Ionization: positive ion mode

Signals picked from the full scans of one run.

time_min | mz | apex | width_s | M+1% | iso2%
17.60 | 355.282 | 1.2e1 | 5 | - | -
17.60 | 149.937 | 9.1e0 | 5 | - | -
17.61 | 413.268 | 3.1e1 | 2 | - | -
17.61 | 443.338 | 1.6e1 | 8 | - | -
17.61 | 197.978 | 1.4e1 | 5 | - | -
17.61 | 559.496 | 1.1e1 | 4 | - | -
17.61 | 672.648 | 2.1e1 | 4 | - | -
17.61 | 555.594 | 1.4e1 | 3 | - | -
17.61 | 657.600 | 1.0e1 | 4 | - | -
17.62 | 660.628 | 2.9e1 | 4 | - | -
17.62 | 610.645 | 2.9e1 | 4 | - | -
17.62 | 548.518 | 2.7e1 | 8 | - | -
17.62 | 524.520 | 2.1e1 | 4 | - | -
17.62 | 553.565 | 1.8e1 | 4 | - | -
17.62 | 667.633 | 1.1e1 | 6 | - | -
17.62 | 493.448 | 9.1e0 | 3 | - | -
17.63 | 469.936 | 3.1e1 | 8 | - | -
17.63 | 721.589 | 9.8e0 | 6 | - | -
17.63 | 620.459 | 7.1e0 | 4 | - | -
17.63 | 899.785 | 6.1e0 | 5 | - | -
17.64 | 217.108 | 2.5e1 | 10 | - | -
17.64 | 809.876 | 1.8e1 | 3 | - | -
17.64 | 557.471 | 1.2e1 | 3 | - | -
17.65 | 702.875 | 2.9e1 | 8 | - | -
17.65 | 609.622 | 2.3e1 | 5 | - | -
17.65 | 530.853 | 2.1e1 | 5 | - | -
17.65 | 510.498 | 1.6e1 | 6 | - | -
17.65 | 494.460 | 1.4e1 | 5 | - | -
17.65 | 124.088 | 1.0e1 | 4 | - | -
17.66 | 592.591 | 3.5e1 | 2 | - | -
17.66 | 664.679 | 3.2e1 | 4 | - | -
17.66 | 634.887 | 3.1e1 | 4 | - | -
17.66 | 734.808 | 2.4e1 | 5 | - | -
17.66 | 229.143 | 1.2e1 | 3 | - | -
17.66 | 673.647 | 1.1e1 | 6 | - | -
17.67 | 562.525 | 3.3e1 | 3 | - | -
17.67 | 646.615 | 3.0e1 | 4 | - | -
17.67 | 129.991 | 2.8e1 | 9 | - | -
17.67 | 610.624 | 3.5e1 | 5 | - | -
17.67 | 802.780 | 2.2e1 | 5 | - | -
17.67 | 649.651 | 2.2e1 | 13 | - | -
17.67 | 770.846 | 2.0e1 | 7 | - | -
17.67 | 631.605 | 1.8e1 | 6 | - | -
17.67 | 532.483 | 1.5e1 | 6 | - | -
17.68 | 534.498 | 2.3e1 | 6 | - | -
17.68 | 492.451 | 1.0e1 | 5 | - | -
17.68 | 977.761 | 6.1e0 | 6 | - | -
17.69 | 586.536 | 1.9e1 | 11 | - | -
17.69 | 512.525 | 1.7e1 | 4 | - | -
17.70 | 496.481 | 1.5e1 | 5 | - | -
17.70 | 498.498 | 1.2e1 | 3 | - | -
17.70 | 102.077 | 1.0e1 | 3 | - | -
17.71 | 638.656 | 3.4e1 | 5 | - | -
17.71 | 538.535 | 3.4e1 | 13 | - | -
17.71 | 552.537 | 3.4e1 | 6 | - | -
17.71 | 662.664 | 3.3e1 | 2 | - | -
17.71 | 601.549 | 2.6e1 | 3 | - | -
17.71 | 658.629 | 2.1e1 | 7 | - | -
17.71 | 539.531 | 1.7e1 | 10 | - | -
17.71 | 773.823 | 1.5e1 | 4 | - | -
17.71 | 613.551 | 1.3e1 | 4 | - | -
17.72 | 646.630 | 3.4e1 | 5 | - | -
17.72 | 674.635 | 2.1e1 | 4 | - | -
17.72 | 304.979 | 1.0e1 | 3 | - | -
17.72 | 600.545 | 2.2e1 | 3 | - | -
17.72 | 533.452 | 2.2e1 | 4 | - | -
17.72 | 637.631 | 2.2e1 | 6 | - | -
17.72 | 663.647 | 1.8e1 | 8 | - | -
17.72 | 301.167 | 9.5e0 | 4 | - | -
17.73 | 635.629 | 2.4e1 | 4 | - | -
17.73 | 525.515 | 2.0e1 | 4 | - | -
17.73 | 670.643 | 1.8e1 | 5 | - | -
17.74 | 582.586 | 3.3e1 | 8 | - | -
17.74 | 615.544 | 2.0e1 | 6 | - | -
17.75 | 413.272 | 2.8e1 | 8 | - | -
17.75 | 616.566 | 2.7e1 | 5 | - | -
17.75 | 573.498 | 2.1e1 | 4 | - | -
17.75 | 559.491 | 1.7e1 | 6 | - | -
17.75 | 675.673 | 1.4e1 | 4 | - | -
17.75 | 605.900 | 1.3e1 | 5 | - | -
17.75 | 493.453 | 1.3e1 | 4 | - | -
17.76 | 607.603 | 2.7e1 | 3 | - | -
17.76 | 136.021 | 1.2e1 | 6 | - | -
17.76 | 170.098 | 1.2e1 | 6 | - | -
17.77 | 576.553 | 3.0e1 | 5 | - | -
17.77 | 674.649 | 2.6e1 | 4 | - | -
17.77 | 605.572 | 2.5e1 | 4 | - | -
17.77 | 560.526 | 1.9e1 | 8 | - | -
17.77 | 631.595 | 1.9e1 | 9 | - | -
17.77 | 593.574 | 2.9e1 | 3 | - | -
17.77 | 517.454 | 1.4e1 | 6 | - | -
17.77 | 746.771 | 1.0e1 | 4 | - | -
17.77 | 355.294 | 8.1e0 | 3 | - | -
17.78 | 708.753 | 1.3e1 | 4 | - | -
17.79 | 638.665 | 2.8e1 | 4 | - | -
17.80 | 656.612 | 1.7e1 | 5 | - | -
17.81 | 665.674 | 3.1e1 | 4 | - | -
17.82 | 194.974 | 2.5e1 | 4 | - | -
17.82 | 109.521 | 2.4e1 | 2 | - | -
17.82 | 624.657 | 2.3e1 | 6 | - | -
